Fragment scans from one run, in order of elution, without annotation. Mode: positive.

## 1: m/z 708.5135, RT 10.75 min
158.9749 51
164.9263 53
178.1698 62
181.0758 50
184.8892 61
213.1654 75
219.1735 164
222.0333 53
245.0892 60
249.1000 54
266.1708 50
301.1508 125
311.2363 57
383.1400 66
426.3913 49
439.1990 198
444.1607 49
471.9659 54
495.2605 704
496.2645 177
497.2430 61
497.2824 88
551.3295 624
552.3350 354
553.3427 78
581.3250 61
607.3893 999
608.3900 206
609.3892 87
641.5266 54
652.4230 55
663.4601 327
664.4776 135
665.4599 76

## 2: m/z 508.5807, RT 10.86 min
176.0658 8
226.2173 5
256.3009 36
272.2864 10
282.3178 9
284.3294 41
285.3337 8
338.3708 9
341.4002 8
356.3882 112
357.3916 21
506.5694 17
508.5801 999

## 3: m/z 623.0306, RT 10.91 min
98.1001 69
182.0791 65
186.9643 63
205.0032 65
208.9680 68
245.9321 72
252.2685 92
254.2859 62
259.0499 71
265.2493 93
265.9384 82
282.2769 234
285.9203 62
290.0058 92
300.2870 191
308.9437 88
311.9318 78
319.0375 67
331.9610 176
332.9597 88
338.9529 63
351.9601 179
373.9564 160
393.9768 244
413.9733 90
415.9621 148
455.9919 194
475.9893 347
477.9880 254
540.0056 999
541.0085 222
558.0154 354
559.0272 75
620.6498 70
620.7070 476
623.0323 965

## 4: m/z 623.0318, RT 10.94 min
97.0279 59
151.0334 58
190.9706 68
212.9083 64
267.9383 72
268.9909 56
270.2791 55
272.9335 103
274.9274 59
282.2863 156
289.9571 56
290.9208 58
300.2907 327
311.9425 54
329.9632 67
336.9582 58
352.9436 80
373.9615 75
381.2212 53
391.9710 57
393.9674 269
413.9770 74
415.9694 59
455.9850 123
475.9879 186
477.9876 274
478.9785 83
538.0199 81
540.0052 999
541.0058 255
558.0206 227
597.3468 56
620.6187 58
620.7019 318
621.3995 54
623.0281 974

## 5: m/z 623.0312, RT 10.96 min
124.0028 142
173.0818 91
248.9807 133
270.2813 85
282.2813 137
296.3357 127
300.2867 216
309.9641 80
329.9588 101
331.9483 386
333.9323 89
349.9650 145
351.9677 129
353.9572 88
354.9243 82
354.9582 81
368.3882 116
391.9792 89
393.9675 473
395.9653 84
415.9788 314
434.9678 80
455.9895 352
457.9783 85
475.9941 548
477.9856 648
478.9950 180
495.9998 80
540.0097 996
540.9984 223
558.0195 412
605.6480 81
620.6559 118
620.7048 363
621.4196 90
623.0300 999

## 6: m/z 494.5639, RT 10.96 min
182.1883 51
212.2386 104
225.0770 65
227.1761 49
271.2385 56
300.3182 51
355.8183 47
357.1820 50
361.8016 99
404.2483 58
453.7957 49
491.3185 49
492.5566 100
494.5640 999

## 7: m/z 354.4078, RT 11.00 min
212.2407 7
240.2716 6
282.3158 26
288.1214 6
300.3247 398
301.3288 44
310.3468 13
354.4079 999

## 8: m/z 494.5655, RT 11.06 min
111.0100 75
239.2341 106
242.2874 54
243.9515 61
268.2983 76
282.3174 79
296.3296 53
330.1917 58
342.3664 62
349.3382 60
375.2358 79
429.0221 63
445.8199 54
491.5315 66
492.4387 62
492.5506 93
494.5628 999

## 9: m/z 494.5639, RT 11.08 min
169.1189 63
187.0391 50
206.0977 50
239.2356 63
244.2646 58
270.3185 50
273.7950 59
284.3333 65
292.1587 48
336.8039 49
338.3819 99
354.8135 71
356.3973 78
361.7914 63
380.4351 64
394.2379 55
425.2262 67
478.5532 59
492.5461 60
494.5619 999

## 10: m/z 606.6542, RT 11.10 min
139.0744 78
180.0661 54
252.9664 69
267.2739 128
271.1323 60
282.3202 82
296.3243 52
297.2996 62
323.3351 48
381.3596 49
401.3095 53
430.2128 54
540.1097 56
562.2391 49
590.6712 51
604.3367 64
604.6476 88
606.6573 999

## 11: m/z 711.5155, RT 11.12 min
163.1142 26
177.0608 26
212.0818 26
245.0746 27
245.1056 32
327.2228 41
351.1425 31
439.1944 62
495.2626 136
496.2718 63
535.9672 30
551.3329 189
552.3448 72
553.3367 55
589.5068 33
607.3996 84
608.3777 33
609.3944 57
643.5244 999
644.5290 458
645.5356 72
646.5302 30
663.4562 71
665.4444 34
709.1747 31

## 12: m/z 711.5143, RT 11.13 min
95.0381 55
219.1763 58
251.1226 59
263.1645 45
301.1537 62
317.2092 44
327.2350 72
328.2319 46
342.2138 42
401.3417 52
403.2847 41
426.3313 44
433.2981 107
444.9900 43
495.2616 349
496.2718 124
551.3276 262
552.3243 78
553.3313 55
607.3936 190
608.3889 120
610.3909 49
622.0182 43
643.4614 84
643.5268 999
644.4629 45
644.5284 442
645.5383 166
663.4554 87
664.4513 85
665.4501 47
708.5868 62

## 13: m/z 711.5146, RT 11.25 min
121.0982 18
144.0756 17
205.0194 14
205.1964 16
219.1771 22
265.2561 15
305.2469 18
313.2860 18
317.1854 14
336.1773 17
339.2924 41
340.3012 17
357.3568 14
361.2712 48
495.2705 47
496.2767 43
551.3188 45
551.3425 49
552.3279 45
553.3427 21
607.3835 40
608.3938 38
629.5761 16
643.4274 22
643.5286 999
644.5295 434
645.5329 109
646.5421 57
663.4533 46
664.4682 19
708.1356 14

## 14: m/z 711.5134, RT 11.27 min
219.1749 13
291.1596 12
305.2413 16
339.1825 17
339.2858 60
340.2911 14
361.2708 64
367.3423 14
423.1667 12
495.2641 51
497.2563 14
521.2791 15
551.3352 30
552.3360 31
607.3885 23
608.3783 25
643.4232 28
643.5267 999
644.4656 33
644.5326 364
645.5334 104
645.6086 16
646.5193 14
663.4659 37
664.4409 15
664.4940 13

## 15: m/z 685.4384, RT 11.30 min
149.0611 59
176.9947 57
181.1224 52
193.1980 74
341.2974 60
402.1730 54
409.1355 55
484.3776 61
506.3115 58
599.9571 52
617.5023 151
685.4395 999

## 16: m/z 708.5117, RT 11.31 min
158.9642 36
291.2050 35
339.2913 146
341.3898 40
361.2821 46
407.1790 35
426.3287 39
439.2061 86
495.2679 253
496.2650 84
542.1833 34
551.3223 140
552.3130 53
607.3989 126
608.3984 67
643.3882 38
643.5284 999
644.5294 322
663.4467 65
663.9222 35
664.4530 60

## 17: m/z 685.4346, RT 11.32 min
101.0706 49
203.0703 57
211.1006 46
253.0998 57
265.1148 55
273.1398 53
398.3564 52
442.3118 62
549.0667 52
617.5153 50
667.0132 57
685.4365 999

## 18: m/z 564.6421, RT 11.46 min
95.0899 10
111.0501 7
116.0720 7
205.9716 7
209.0838 12
231.1023 7
256.2946 7
281.2966 60
282.2782 407
283.2812 65
284.2920 17
284.3306 15
295.2297 7
299.2632 7
299.3052 57
300.2882 24
300.3233 17
309.3244 64
310.3104 377
311.3119 75
312.3068 10
312.3625 32
327.3357 52
328.3533 46
329.3398 7
338.3539 6
340.3870 6
357.3904 8
399.2206 6
433.2111 7
436.4672 6
545.3113 8
561.4055 8
562.3217 6
562.6176 15
564.6424 999

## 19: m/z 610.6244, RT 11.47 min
169.0512 67
185.0114 53
198.0511 62
202.2131 56
205.0666 61
251.1276 56
267.0570 56
281.2954 197
282.2783 968
283.2632 103
284.2770 76
299.3005 386
300.3063 162
309.3279 122
310.3111 999
311.3093 175
321.1394 54
327.3349 406
328.3480 200
352.2705 59
353.3957 86
547.5579 61
557.4907 55
565.5630 233
590.6691 87
607.5060 59
607.6520 246
608.6683 601

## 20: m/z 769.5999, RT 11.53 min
109.1032 93
145.0977 56
177.0298 55
181.0844 59
195.1029 143
208.1438 78
237.2296 77
265.2568 57
465.3471 66
467.3617 55
487.3364 217
488.3477 64
515.2916 60
515.3627 116
516.3982 138
528.0131 81
575.5046 69
597.4891 70
669.3459 54
719.0294 70
726.9642 69
766.5133 64
769.5967 999

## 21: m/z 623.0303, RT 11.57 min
182.9781 78
269.9435 79
282.2795 231
283.2779 84
287.9487 97
289.9346 97
290.9267 107
292.9431 92
300.2876 227
301.2962 92
331.9483 166
366.3752 76
368.3790 93
373.9515 95
393.9702 232
411.9805 100
413.9753 82
414.9787 76
415.9654 186
455.9887 285
457.9787 106
475.9849 345
477.9219 82
477.9875 554
478.9683 79
539.9286 93
540.0065 916
540.9964 78
558.0161 255
559.0191 116
619.4025 96
620.4078 92
620.6268 92
620.7167 452
621.4151 153
623.0248 999

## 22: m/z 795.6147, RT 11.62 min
109.1018 135
119.0831 51
120.9719 44
137.0661 40
193.1645 40
195.0936 99
491.3737 47
492.3686 44
510.3718 49
513.3483 137
514.3622 83
515.3728 72
517.3784 70
529.0258 42
601.4880 40
623.4884 53
795.6082 999

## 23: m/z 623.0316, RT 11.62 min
123.1150 100
174.1890 91
243.9379 89
252.2657 97
269.2373 92
274.9305 124
282.2812 181
289.9444 172
290.9430 96
291.9608 145
300.2863 437
300.3256 145
301.2969 95
311.9484 249
329.9641 123
331.9558 101
351.9621 105
353.9459 96
373.9619 109
393.9787 234
394.9747 120
395.9718 159
413.9765 286
415.9669 220
455.9882 189
457.9843 172
475.9795 227
476.9960 93
477.9917 426
540.0068 803
541.0170 223
558.0203 284
559.0019 134
604.6464 122
620.7081 345
623.0346 999

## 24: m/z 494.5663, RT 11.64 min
172.0346 61
181.0844 62
186.2208 112
242.2855 105
262.9545 60
270.0479 61
282.3102 58
287.9502 60
297.2924 54
344.9853 51
381.7924 70
447.2493 50
452.9801 51
491.3126 60
494.5612 999

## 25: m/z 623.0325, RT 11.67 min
151.1482 69
181.0838 64
188.0096 68
229.9599 63
264.2750 86
270.9742 64
278.8972 70
279.2557 65
282.2747 221
283.2838 136
287.9437 109
290.9318 166
293.0059 65
300.2941 280
313.3104 63
323.3340 96
331.9508 100
351.9546 146
368.3858 122
393.9628 292
413.9754 249
414.9919 83
415.9712 250
431.9825 66
455.9904 137
475.9931 96
477.9853 510
478.9850 100
540.0076 630
541.0003 160
558.0173 259
620.4785 64
620.6389 184
620.7093 419
621.4440 113
623.0344 999

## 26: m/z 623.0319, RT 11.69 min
125.9918 199
137.1395 108
188.9878 107
222.9891 119
237.1085 138
246.9272 101
276.2599 99
282.2826 431
282.3161 125
283.2748 108
289.9387 222
292.9323 114
300.2928 441
301.2899 181
331.3552 96
351.9554 99
353.9564 231
368.3793 173
373.9636 207
391.9836 129
393.9675 166
413.9777 291
415.9706 253
455.9850 233
475.9894 275
477.9863 311
540.0052 999
541.0097 167
558.0147 244
583.0413 93
607.5776 108
620.6309 96
620.7115 509
621.4357 194
621.4849 126
623.0281 959

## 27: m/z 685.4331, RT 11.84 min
155.1098 49
187.0992 57
226.9523 54
300.2982 54
308.3345 49
327.0992 53
413.2826 64
499.3713 67
514.4900 51
552.3337 55
559.3062 60
685.4355 999

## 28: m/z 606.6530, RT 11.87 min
97.0673 61
123.1165 81
132.9819 59
156.9883 60
198.9777 53
267.2763 126
269.2459 71
281.2890 57
291.1106 50
316.2194 52
323.3237 57
338.3797 57
354.3826 86
355.1858 47
415.0947 69
472.9943 70
603.4645 46
606.6562 999

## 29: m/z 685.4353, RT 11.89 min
177.0654 60
200.9860 48
221.1100 48
222.1478 49
306.2484 62
335.1096 49
436.3260 50
625.5867 52
628.4582 51
683.6320 89
685.4360 999

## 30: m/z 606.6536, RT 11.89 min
194.1909 50
203.0188 44
207.1446 44
267.2657 51
282.3075 46
296.3224 74
309.1533 53
310.3315 41
323.3026 46
352.3904 92
522.5421 44
566.0025 66
590.6485 61
603.4504 44
604.6351 89
604.6697 109
606.6530 999

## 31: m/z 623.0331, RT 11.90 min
133.9746 108
179.1070 63
186.9630 59
189.0197 59
232.9450 62
246.9196 91
252.2648 127
271.3215 84
282.2839 217
291.9392 72
300.2915 327
308.9414 80
311.9489 64
327.9486 65
328.3531 64
349.9641 74
368.4078 66
373.9629 137
391.9886 69
393.9709 193
413.9778 235
415.9691 127
457.9845 95
475.9909 123
477.9715 164
477.9985 204
478.9943 91
520.0032 64
540.0066 851
541.0159 168
558.0139 203
582.9927 69
604.6302 72
620.7037 200
621.4156 98
623.0273 999

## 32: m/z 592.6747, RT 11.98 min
142.9387 6
169.9980 8
174.0234 6
184.9826 12
188.0323 6
232.9613 7
270.3218 7
271.0838 9
284.3340 18
300.2890 8
309.3367 7
326.3752 7
338.3808 14
340.3923 29
351.1340 10
356.3896 40
357.3788 7
503.3695 7
529.4036 6
546.4833 8
589.5535 8
590.6537 67
592.6723 999

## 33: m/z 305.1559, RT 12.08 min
136.1178 29
150.1377 24
164.1129 24
180.1197 28
212.2316 47
219.0616 24
303.2036 26
305.1570 999

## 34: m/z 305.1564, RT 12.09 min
115.8905 20
191.1316 18
208.1706 28
212.2463 40
263.1603 24
303.1653 23
305.1572 999

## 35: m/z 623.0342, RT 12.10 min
125.9933 75
168.0005 128
191.9604 64
265.9403 71
266.9314 56
269.9328 104
274.9343 111
282.2806 141
287.9517 60
289.9418 100
291.9313 60
300.2827 81
309.9519 123
331.9534 209
349.9665 58
351.9587 89
368.3799 59
371.9551 62
373.9554 62
393.9336 60
393.9713 302
395.9437 57
413.9783 147
415.9698 154
416.9746 56
455.9912 161
475.9942 347
476.9899 63
477.9859 350
540.0040 999
541.0014 84
558.0103 338
559.0073 65
620.7075 261
621.4245 150
623.0281 733

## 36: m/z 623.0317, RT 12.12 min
168.0033 42
208.9663 48
248.9790 61
269.9311 51
274.9312 43
282.2756 65
285.9596 52
289.9423 42
290.9298 39
300.2899 77
309.9524 46
329.9532 51
331.9500 147
333.9537 44
336.9442 41
351.9547 136
353.9555 64
354.9458 43
373.9727 51
391.9700 36
393.9676 348
413.9763 170
415.9646 133
416.9541 50
455.9907 242
457.9882 50
475.9895 202
477.9887 459
478.9871 68
540.0056 999
541.0142 112
558.0175 288
559.0253 76
620.6963 62
621.4190 78
623.0306 880

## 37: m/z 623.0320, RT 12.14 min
267.9361 37
274.9339 52
287.9443 37
289.9374 57
290.9285 47
308.9380 39
331.9560 112
351.9560 52
352.9406 44
353.9552 81
373.9629 62
393.9689 207
395.9604 61
413.9761 143
415.9770 92
416.9564 38
455.9892 196
457.9841 58
475.9942 214
477.9893 423
540.0045 896
541.0081 138
558.0152 260
559.0234 45
621.4048 49
623.0334 999

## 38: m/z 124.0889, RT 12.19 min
106.0711 31
107.0637 104
108.0692 37
121.0887 83
122.0984 33
124.0892 999

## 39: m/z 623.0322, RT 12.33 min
287.9475 52
289.9426 77
291.9402 38
329.9607 43
331.9551 110
351.9605 80
352.9422 37
353.9526 37
373.9651 42
393.9687 198
395.9696 37
413.9766 161
415.9710 129
416.9612 38
455.9849 193
457.9807 53
475.9926 223
477.9888 357
478.9875 69
540.0043 999
541.0089 94
558.0164 334
623.0313 923

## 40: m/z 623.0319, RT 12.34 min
245.9360 42
267.9421 31
269.9372 42
274.9339 36
287.9465 45
289.9449 77
290.9250 35
291.9404 36
309.9496 34
311.9475 37
329.9577 43
331.9544 129
333.9495 42
349.9639 35
351.9600 91
352.9459 39
353.9549 54
371.9661 40
373.9646 43
393.9703 224
411.9838 37
413.9762 153
415.9705 128
455.9871 226
457.9839 50
475.9933 241
477.9886 397
478.9932 52
540.0060 999
541.0093 116
558.0165 377
559.0189 43
623.0328 853

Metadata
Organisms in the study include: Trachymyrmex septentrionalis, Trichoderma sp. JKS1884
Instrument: maXis
Treatment: Trichoderma sp. JKS1884
Extract: dichloromethane:methanol 2:1
Material: ants
Time: day 0
Study: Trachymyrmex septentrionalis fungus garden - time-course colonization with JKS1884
